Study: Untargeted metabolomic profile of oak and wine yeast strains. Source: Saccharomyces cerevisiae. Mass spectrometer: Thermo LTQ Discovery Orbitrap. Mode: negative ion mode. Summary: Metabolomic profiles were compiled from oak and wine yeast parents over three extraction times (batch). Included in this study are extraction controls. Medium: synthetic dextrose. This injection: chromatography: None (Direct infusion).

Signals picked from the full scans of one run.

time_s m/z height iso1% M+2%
38 655.311 2.6e5 - -
38 655.562 1.9e5 - -
38 326.567 1.9e5 - -
39 326.584 1.6e5 - -
39 72.878 3.2e4 - -
39 163.914 1.0e5 - -
39 163.951 6.3e4 - -
40 656.008 3.9e5 - -
40 163.984 7.0e4 - -
40 164.043 6.2e4 - -
40 72.893 3.9e4 - -
40 395.247 3.7e4 - -
40 326.624 3.5e4 - -
40 72.900 3.1e4 - -
40 655.785 3.3e5 40 -
40 655.815 3.1e5 - -
40 326.581 2.1e5 - -
40 656.097 2.1e5 - -
40 656.173 1.6e5 - -
40 655.535 1.5e5 - -
40 163.954 1.1e5 - -
40 163.931 8.4e4 - -
40 656.246 7.2e4 - -
40 72.874 6.2e4 - -
40 72.879 4.6e4 - -
40 321.192 3.2e4 - -
41 655.839 5.0e5 - -
41 655.952 3.5e5 - -
41 163.965 9.0e4 - -
41 163.988 5.5e4 - -
41 163.972 5.4e4 - -
41 163.997 5.3e4 - -
41 72.894 5.0e4 - -
41 72.898 4.6e4 - -
41 72.890 4.4e4 - -
41 163.992 3.8e4 - -
41 104.044 2.5e4 - -
41 655.717 3.9e5 - -
41 196.510 2.5e4 - -
42 655.446 3.6e5 - -
42 163.891 8.5e4 - -
42 326.609 8.1e4 - -
42 655.769 4.4e5 - -
42 655.737 4.1e5 - -
42 72.862 5.9e4 - -
43 655.219 2.0e5 - -
